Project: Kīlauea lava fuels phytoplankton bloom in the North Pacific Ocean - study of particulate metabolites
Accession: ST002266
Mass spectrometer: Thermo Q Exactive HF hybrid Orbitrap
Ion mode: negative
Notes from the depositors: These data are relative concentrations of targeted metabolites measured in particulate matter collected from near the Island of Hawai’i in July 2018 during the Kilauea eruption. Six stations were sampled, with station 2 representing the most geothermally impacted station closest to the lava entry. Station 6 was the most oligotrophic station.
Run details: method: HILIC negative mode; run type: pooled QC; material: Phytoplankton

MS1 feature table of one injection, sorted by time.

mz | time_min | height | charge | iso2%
390.1201 | 12.50 | 1.3e5 | - | -
96.9590 | 12.50 | 6.7e4 | - | -
197.8076 | 12.52 | 7.4e4 | - | -
449.0881 | 12.52 | 6.9e4 | - | -
195.8107 | 12.52 | 4.6e4 | - | -
126.9026 | 12.52 | 4.3e4 | - | -
167.8360 | 12.53 | 3.3e5 | - | -
399.1553 | 12.53 | 2.7e5 | - | -
83.0239 | 12.53 | 2.4e5 | - | -
375.1191 | 12.53 | 1.7e5 | - | -
109.0396 | 12.53 | 1.1e5 | - | -
170.8327 | 12.53 | 7.9e4 | - | -
108.9364 | 12.55 | 3.2e5 | - | -
61.0273 | 12.55 | 1.5e5 | - | -
150.9497 | 12.55 | 5.9e4 | - | -
272.8840 | 12.55 | 4.0e4 | - | -
391.0971 | 12.56 | 1.1e5 | - | -
84.0079 | 12.56 | 8.0e4 | - | -
233.1543 | 12.58 | 8.2e4 | - | -
151.0393 | 12.58 | 6.6e4 | - | -
259.0131 | 12.58 | 5.4e4 | - | -
239.1404 | 12.58 | 4.9e4 | - | -
137.9397 | 12.59 | 7.0e4 | - | -
330.8619 | 12.59 | 6.6e4 | - | -
61.0080 | 12.61 | 9.0e4 | - | -
189.9760 | 12.61 | 7.5e4 | - | -
199.1699 | 12.61 | 7.4e4 | - | -
61.1145 | 12.63 | 3.3e5 | - | -
88.0393 | 12.63 | 1.5e5 | - | -
172.0096 | 12.63 | 1.3e5 | - | -
133.0173 | 12.63 | 8.8e4 | - | -
187.9873 | 12.64 | 1.3e5 | - | -
222.7910 | 12.64 | 5.5e4 | - | -
159.0290 | 12.64 | 3.7e4 | - | -
429.1257 | 12.66 | 1.9e5 | - | -
184.0070 | 12.66 | 1.0e5 | - | -
170.8327 | 12.66 | 6.3e4 | - | -
415.1465 | 12.66 | 5.2e4 | - | -
110.9842 | 12.67 | 1.9e5 | - | -
131.0340 | 12.69 | 2.4e5 | - | -
228.0702 | 12.69 | 6.1e4 | - | -
129.0911 | 12.70 | 1.3e5 | - | -
161.0448 | 12.70 | 1.3e5 | - | -
237.0619 | 12.70 | 8.2e4 | - | -
94.0288 | 12.72 | 5.3e4 | - | -
191.9752 | 12.72 | 4.8e4 | - | -
96.9590 | 12.74 | 6.8e4 | - | -
71.0126 | 12.74 | 6.0e4 | - | -
60.9774 | 12.75 | 6.3e4 | - | -
114.9352 | 12.77 | 3.2e5 | - | -
138.0188 | 12.77 | 1.4e5 | - | -
233.1547 | 12.77 | 9.2e4 | - | -
126.9029 | 12.77 | 5.3e4 | - | -
152.0345 | 12.78 | 9.9e4 | - | -
61.0171 | 12.80 | 1.2e5 | - | -
120.9538 | 12.80 | 8.6e4 | - | -
98.0236 | 12.80 | 6.5e4 | - | -
115.0390 | 12.81 | 1.3e5 | - | -
61.0087 | 12.81 | 1.2e5 | - | -
134.9597 | 12.83 | 1.1e5 | - | -
192.9720 | 12.85 | 6.9e4 | - | -
168.9245 | 12.85 | 6.6e4 | - | -
152.9470 | 12.85 | 6.4e4 | - | -
143.1069 | 12.86 | 2.3e5 | - | -
60.9475 | 12.86 | 1.7e5 | - | -
188.9539 | 12.86 | 8.0e4 | - | -
133.0173 | 12.86 | 7.1e4 | - | -
60.8695 | 12.88 | 2.7e5 | - | -
61.1146 | 12.88 | 2.7e5 | - | -
61.0051 | 12.88 | 8.4e4 | - | -
150.9497 | 12.88 | 6.6e4 | - | -
137.9397 | 12.88 | 5.7e4 | - | -
250.1451 | 12.88 | 5.3e4 | - | -
129.0184 | 12.89 | 6.1e4 | - | -
112.9221 | 12.89 | 6.0e4 | - | -
61.0170 | 12.91 | 2.1e5 | - | -
94.9631 | 12.91 | 7.4e4 | - | -
61.0098 | 12.91 | 7.3e4 | - | -
96.9764 | 12.93 | 9.7e4 | - | -
223.7980 | 12.94 | 9.4e4 | - | -
60.9745 | 12.94 | 9.1e4 | - | -
195.8108 | 12.94 | 7.3e4 | - | -
214.0806 | 12.96 | 2.5e5 | - | -
314.8818 | 12.96 | 1.0e5 | - | -
215.7811 | 12.96 | 1.0e5 | - | -
92.0494 | 12.97 | 1.1e5 | - | -
138.8592 | 12.97 | 5.4e4 | - | -
61.0359 | 12.99 | 1.4e5 | - | -
224.9188 | 12.99 | 8.4e4 | - | -
211.7862 | 13.01 | 7.8e4 | - | -
96.9590 | 13.01 | 7.1e4 | - | -
73.0283 | 13.04 | 3.3e5 | - | -
60.8695 | 13.04 | 3.2e5 | - | -
102.0265 | 13.04 | 1.3e5 | - | -
88.0029 | 13.04 | 8.1e4 | - | -
147.0291 | 13.06 | 2.9e5 | - | -
61.0272 | 13.06 | 1.6e5 | - | -
166.9273 | 13.06 | 1.5e5 | - | -
120.0372 | 13.06 | 1.2e5 | - | -
210.9316 | 13.06 | 8.5e4 | - | -
187.9305 | 13.06 | 6.3e4 | - | -
114.9352 | 13.09 | 2.9e5 | - | -
171.8309 | 13.09 | 2.6e5 | - | -
606.0756 | 13.09 | 1.5e5 | - | -
91.0290 | 13.09 | 1.2e5 | - | -
173.8282 | 13.09 | 9.0e4 | - | -
94.9240 | 13.09 | 9.0e4 | - | -
98.0237 | 13.09 | 7.0e4 | - | -
126.9026 | 13.09 | 5.1e4 | - | -
107.0353 | 13.10 | 3.0e5 | - | -
83.0239 | 13.10 | 3.0e5 | - | -
323.0291 | 13.10 | 2.4e5 | - | -
145.0512 | 13.10 | 2.2e5 | - | -
109.0397 | 13.10 | 2.1e5 | - | -
132.0558 | 13.10 | 1.5e5 | - | -
115.0026 | 13.10 | 6.0e4 | - | -
157.0151 | 13.12 | 1.8e5 | - | -
114.9352 | 13.13 | 2.7e5 | - | -
421.0761 | 13.15 | 1.4e5 | - | -
61.0170 | 13.16 | 2.7e5 | - | -
172.9762 | 13.16 | 6.6e4 | - | -
233.1547 | 13.20 | 8.6e4 | - | -
99.9247 | 13.20 | 7.9e4 | - | -
264.9431 | 13.20 | 6.6e4 | - | -
84.0079 | 13.20 | 6.5e4 | - | -
276.9888 | 13.21 | 2.2e5 | - | -
109.0397 | 13.21 | 1.3e5 | - | -
107.0492 | 13.21 | 7.8e4 | - | -
129.0548 | 13.21 | 7.7e4 | - | -
256.8909 | 13.21 | 7.5e4 | - | -
152.0346 | 13.23 | 1.0e5 | - | -
205.0353 | 13.25 | 1.2e5 | - | -
192.9719 | 13.25 | 6.5e4 | - | -
88.0029 | 13.25 | 5.8e4 | - | -
61.1146 | 13.26 | 3.5e5 | - | -
224.9189 | 13.26 | 7.4e4 | - | -
112.9221 | 13.26 | 5.1e4 | - | -
266.7413 | 13.28 | 4.5e4 | - | -
114.9352 | 13.29 | 3.1e5 | - | -
179.0556 | 13.32 | 3.6e5 | - | -
150.9497 | 13.32 | 8.8e4 | - | -
217.0295 | 13.32 | 5.1e4 | - | -
61.0041 | 13.34 | 1.1e5 | - | -
161.0449 | 13.34 | 9.8e4 | - | -
260.9806 | 13.34 | 9.4e4 | - | -
258.9830 | 13.34 | 8.5e4 | - | -
215.0328 | 13.35 | 2.2e5 | - | -
213.7836 | 13.35 | 1.1e5 | - | -
171.1384 | 13.35 | 9.8e4 | - | -
168.9245 | 13.35 | 4.9e4 | - | -
60.8694 | 13.39 | 2.4e5 | - | -
61.0100 | 13.39 | 1.1e5 | - | -
60.9778 | 13.40 | 9.3e4 | - | -
94.9631 | 13.40 | 8.6e4 | - | -
192.9719 | 13.40 | 7.7e4 | - | -
151.0393 | 13.40 | 5.1e4 | - | -
115.0754 | 13.42 | 3.0e5 | - | -
102.9876 | 13.42 | 1.9e5 | - | -
118.9653 | 13.42 | 1.5e5 | - | -
137.9397 | 13.42 | 7.3e4 | - | -
214.8325 | 13.42 | 6.9e4 | - | -
214.0805 | 13.43 | 2.5e5 | - | -
60.9581 | 13.43 | 1.4e5 | - | -
117.9277 | 13.43 | 6.8e4 | - | -
107.0352 | 13.45 | 3.3e5 | - | -
133.9842 | 13.45 | 1.1e5 | - | -
191.9753 | 13.45 | 6.0e4 | - | -
169.1229 | 13.45 | 5.5e4 | - | -
60.9670 | 13.46 | 2.1e5 | - | -
114.9352 | 13.48 | 3.3e5 | - | -
149.9619 | 13.50 | 1.1e5 | - | -
60.9567 | 13.51 | 1.9e5 | - | -
334.8642 | 13.53 | 7.3e4 | - | -
264.9433 | 13.53 | 6.5e4 | - | -
215.7811 | 13.56 | 4.5e4 | - | -
222.9299 | 13.57 | 3.2e5 | - | -
61.0047 | 13.57 | 7.5e4 | - | -
234.9474 | 13.57 | 6.6e4 | - | -
88.0029 | 13.59 | 6.6e4 | - | -
151.0393 | 13.59 | 6.2e4 | - | -
103.0026 | 13.61 | 3.1e5 | - | -
61.0090 | 13.61 | 1.0e5 | - | -
233.1547 | 13.61 | 5.2e4 | - | -
240.8960 | 13.62 | 6.1e4 | - | -
114.9352 | 13.65 | 3.1e5 | - | -
99.9247 | 13.65 | 6.4e4 | - | -
115.0026 | 13.67 | 1.5e5 | - | -
227.7575 | 13.67 | 1.2e5 | - | -
208.9343 | 13.67 | 8.3e4 | - | -
264.9432 | 13.67 | 6.2e4 | - | -
154.9466 | 13.67 | 5.7e4 | - | -
61.0171 | 13.68 | 3.1e5 | - | -
61.0269 | 13.68 | 1.6e5 | - | -
129.0547 | 13.68 | 7.7e4 | - | -
199.1700 | 13.68 | 7.0e4 | - | -
60.9671 | 13.70 | 2.6e5 | - | -
61.0205 | 13.70 | 8.3e4 | - | -
207.9530 | 13.72 | 9.0e4 | - | -
114.9352 | 13.73 | 3.3e5 | - | -
140.9647 | 13.73 | 1.1e5 | - | -
227.2017 | 13.73 | 6.9e4 | - | -
76.9902 | 13.76 | 2.3e5 | - | -
117.9277 | 13.76 | 9.3e4 | - | -
222.7909 | 13.76 | 4.8e4 | - | -
75.9934 | 13.78 | 2.1e5 | - | -
181.0138 | 13.78 | 1.0e5 | - | -
103.0390 | 13.78 | 7.1e4 | - | -
164.9387 | 13.79 | 1.7e5 | - | -
187.9303 | 13.79 | 9.0e4 | - | -
146.0450 | 13.79 | 8.7e4 | - | -
214.0803 | 13.83 | 2.3e5 | - | -
191.9753 | 13.83 | 6.7e4 | - | -
117.0911 | 13.83 | 6.7e4 | - | -
92.9588 | 13.84 | 2.3e5 | - | -
176.9562 | 13.84 | 1.1e5 | - | -
150.9496 | 13.84 | 7.4e4 | - | -
102.0550 | 13.84 | 6.7e4 | - | -
239.1404 | 13.84 | 5.6e4 | - | -
233.1546 | 13.87 | 8.4e4 | - | -
241.8954 | 13.87 | 7.3e4 | - | -
61.1147 | 13.89 | 3.5e5 | - | -
83.0239 | 13.89 | 1.9e5 | - | -
87.0076 | 13.89 | 1.0e5 | - | -
98.0236 | 13.89 | 8.2e4 | - | -
154.9466 | 13.89 | 7.7e4 | - | -
192.9720 | 13.89 | 7.0e4 | - | -
109.0397 | 13.90 | 2.2e5 | - | -
60.9753 | 13.90 | 8.7e4 | - | -
94.9631 | 13.90 | 8.1e4 | - | -
212.8345 | 13.90 | 7.5e4 | - | -
156.9424 | 13.95 | 1.5e5 | - | -
60.9670 | 13.95 | 1.5e5 | - | -
199.1699 | 13.95 | 8.7e4 | - | -
60.9788 | 13.95 | 8.0e4 | - | -
84.0079 | 13.95 | 7.0e4 | - | -
226.0542 | 13.97 | 1.8e5 | - | -
210.0593 | 13.97 | 1.3e5 | - | -
283.8803 | 13.97 | 8.6e4 | - | -
133.0173 | 13.97 | 8.6e4 | - | -
312.8756 | 13.97 | 8.6e4 | - | -
264.9432 | 13.97 | 7.8e4 | - | -
184.0068 | 13.97 | 7.2e4 | - | -
111.0189 | 13.97 | 6.4e4 | - | -
72.9919 | 13.97 | 6.0e4 | - | -
180.8125 | 13.97 | 4.7e4 | - | -
127.8964 | 13.98 | 1.8e5 | - | -
198.9676 | 14.01 | 1.1e5 | - | -
98.0236 | 14.01 | 8.6e4 | - | -
61.1146 | 14.03 | 2.8e5 | - | -
61.0021 | 14.03 | 2.4e5 | - | -
272.9246 | 14.05 | 1.1e5 | - | -
85.0284 | 14.05 | 6.7e4 | - | -
212.1311 | 14.05 | 5.1e4 | - | -
60.8694 | 14.06 | 2.8e5 | - | -
84.0079 | 14.06 | 8.3e4 | - | -
283.6374 | 14.06 | 8.1e4 | - | -
214.9334 | 14.08 | 9.0e4 | - | -
133.9842 | 14.09 | 1.2e5 | - | -
150.9586 | 14.09 | 1.0e5 | - | -
283.6297 | 14.09 | 7.4e4 | - | -
88.0029 | 14.09 | 7.4e4 | - | -
114.9352 | 14.11 | 3.2e5 | - | -
205.1595 | 14.11 | 2.9e5 | - | -
174.9405 | 14.11 | 1.3e5 | - | -
172.9763 | 14.11 | 1.1e5 | - | -
154.9465 | 14.11 | 7.9e4 | - | -
117.0910 | 14.11 | 7.7e4 | - | -
99.9247 | 14.11 | 7.3e4 | - | -
103.0390 | 14.11 | 6.2e4 | - | -
206.9522 | 14.12 | 3.4e5 | - | -
171.8308 | 14.12 | 4.7e4 | - | -
61.0270 | 14.16 | 1.9e5 | - | -
190.9745 | 14.17 | 1.5e5 | - | -
314.8817 | 14.17 | 1.3e5 | - | -
115.0754 | 14.19 | 3.0e5 | - | -
208.9497 | 14.19 | 1.2e5 | - | -
134.9810 | 14.19 | 1.2e5 | - | -
207.9529 | 14.19 | 8.6e4 | - | -
233.1546 | 14.19 | 6.6e4 | - | -
114.9352 | 14.22 | 3.4e5 | - | -
95.9791 | 14.22 | 1.2e5 | - | -
94.9631 | 14.22 | 9.4e4 | - | -
61.0075 | 14.22 | 9.3e4 | - | -
99.9247 | 14.23 | 7.2e4 | - | -
190.9183 | 14.25 | 2.0e5 | - | -
60.9570 | 14.25 | 1.8e5 | - | -
283.8804 | 14.25 | 1.2e5 | - | -
133.0173 | 14.25 | 7.7e4 | - | -
212.8344 | 14.26 | 1.0e5 | - | -
61.0170 | 14.28 | 3.5e5 | - | -
60.9675 | 14.28 | 2.3e5 | - | -
188.9539 | 14.28 | 1.0e5 | - | -
129.0547 | 14.28 | 8.0e4 | - | -
171.1383 | 14.28 | 7.9e4 | - | -
264.9431 | 14.28 | 7.6e4 | - | -
114.9007 | 14.30 | 1.1e5 | - | -
117.9277 | 14.31 | 1.0e5 | - | -
115.0026 | 14.31 | 6.8e4 | - | -
88.0029 | 14.31 | 5.2e4 | - | -
367.0364 | 14.34 | 3.3e5 | - | -
223.0459 | 14.34 | 2.1e5 | - | -
60.9565 | 14.36 | 2.0e5 | - | -
137.9398 | 14.37 | 1.9e5 | - | -
114.9352 | 14.39 | 3.2e5 | - | -
214.0807 | 14.44 | 2.7e5 | - | -
197.9221 | 14.54 | 3.5e5 | - | -
412.8322 | 14.59 | 3.6e5 | - | -
96.9026 | 14.62 | 3.4e5 | - | -
215.0741 | 14.64 | 3.2e5 | - | -
60.9568 | 14.74 | 2.7e5 | - | -
75.0076 | 14.76 | 3.0e5 | - | -
256.2365 | 14.78 | 2.3e5 | - | -
91.0209 | 14.81 | 2.7e5 | - | -
428.8099 | 14.82 | 2.1e5 | - | -
60.9475 | 14.84 | 1.6e5 | - | -
60.8694 | 14.86 | 2.8e5 | - | -
61.0361 | 14.86 | 1.6e5 | - | -
227.7496 | 14.89 | 3.3e5 | - | -
334.8349 | 14.90 | 1.7e5 | - | -
61.0170 | 14.92 | 3.0e5 | - | -
101.0231 | 14.92 | 1.8e5 | - | -
176.9328 | 14.92 | 1.7e5 | - | -
76.9689 | 14.94 | 2.9e5 | - | -
227.7558 | 14.94 | 2.0e5 | - | -
61.0269 | 14.95 | 2.3e5 | - | -
101.0597 | 14.95 | 2.2e5 | - | -
60.9670 | 15.00 | 2.7e5 | - | -
154.9053 | 15.02 | 1.7e5 | - | -
138.9368 | 15.03 | 2.3e5 | - | -
164.9343 | 15.03 | 2.2e5 | - | -
127.8963 | 15.03 | 1.8e5 | - | -
132.8670 | 15.05 | 1.3e5 | - | -
60.8695 | 15.06 | 3.5e5 | - | -
96.8699 | 15.06 | 2.1e5 | - | -
97.0472 | 15.06 | 1.8e5 | - | -
165.0187 | 15.08 | 1.2e5 | - | -
83.0239 | 15.10 | 3.1e5 | - | -
121.0285 | 15.10 | 2.1e5 | - | -
97.0297 | 15.10 | 1.6e5 | - | -
180.9120 | 15.11 | 2.5e5 | - | -
89.0233 | 15.11 | 1.2e5 | - | -
434.8146 | 15.13 | 2.8e5 | - | -
170.8832 | 15.14 | 1.4e5 | - | -
91.0209 | 15.16 | 1.9e5 | - | -
109.0397 | 15.18 | 2.0e5 | - | -
61.1146 | 15.19 | 3.6e5 | - | -
237.1244 | 15.19 | 1.4e5 | - | -
199.1699 | 15.19 | 7.8e4 | - | -
532.7692 | 15.21 | 2.8e5 | - | -
233.1546 | 15.21 | 9.1e4 | - | -
564.7243 | 15.22 | 1.6e5 | - | -
141.0006 | 15.22 | 1.6e5 | - | -
134.8644 | 15.22 | 7.4e4 | - | -
143.1069 | 15.24 | 2.5e5 | - | -
60.9474 | 15.24 | 1.7e5 | - | -
60.9661 | 15.24 | 1.4e5 | - | -
114.9352 | 15.26 | 3.1e5 | - | -
350.8677 | 15.26 | 9.6e4 | - | -
214.8324 | 15.27 | 9.9e4 | - | -
462.7668 | 15.29 | 9.6e4 | - | -
60.8696 | 15.31 | 3.3e5 | - | -
96.9079 | 15.31 | 9.0e4 | - | -
450.7925 | 15.32 | 2.0e5 | - | -
96.9094 | 15.34 | 8.7e4 | - | -
518.7374 | 15.34 | 7.3e4 | - | -
60.9663 | 15.35 | 2.5e5 | - | -
97.0092 | 15.35 | 1.4e5 | - | -
519.7354 | 15.35 | 1.1e5 | - | -
334.3386 | 15.35 | 8.4e4 | - | -
98.9657 | 15.37 | 3.5e5 | - | -
249.9705 | 15.37 | 1.2e5 | - | -
61.0269 | 15.38 | 1.9e5 | - | -
550.7437 | 15.38 | 1.3e5 | - | -
103.0389 | 15.38 | 9.3e4 | - | -
87.0076 | 15.40 | 1.1e5 | - | -
121.0434 | 15.40 | 1.0e5 | - | -
212.8343 | 15.42 | 1.1e5 | - | -
149.0083 | 15.43 | 1.7e5 | - | -
152.0346 | 15.43 | 1.0e5 | - | -
156.9958 | 15.43 | 7.7e4 | - | -
533.7697 | 15.43 | 5.9e4 | - | -
60.9672 | 15.45 | 3.1e5 | - | -
112.9846 | 15.45 | 1.4e5 | - | -
402.7957 | 15.45 | 9.1e4 | - | -
176.9329 | 15.45 | 8.1e4 | - | -
154.9126 | 15.45 | 6.6e4 | - | -
451.7785 | 15.46 | 1.2e5 | - | -
510.7490 | 15.46 | 8.4e4 | - | -
238.8795 | 15.46 | 7.6e4 | - | -
83.0239 | 15.48 | 3.3e5 | - | -
109.0397 | 15.48 | 2.2e5 | - | -
450.7784 | 15.48 | 2.0e5 | - | -
111.0189 | 15.48 | 8.1e4 | - | -
72.9919 | 15.48 | 8.1e4 | - | -
218.8939 | 15.50 | 8.3e4 | - | -
131.0343 | 15.50 | 7.5e4 | - | -
60.9739 | 15.51 | 1.2e5 | - | -
95.9791 | 15.51 | 9.7e4 | - | -
336.8343 | 15.53 | 1.2e5 | - | -
171.1384 | 15.54 | 1.3e5 | - | -
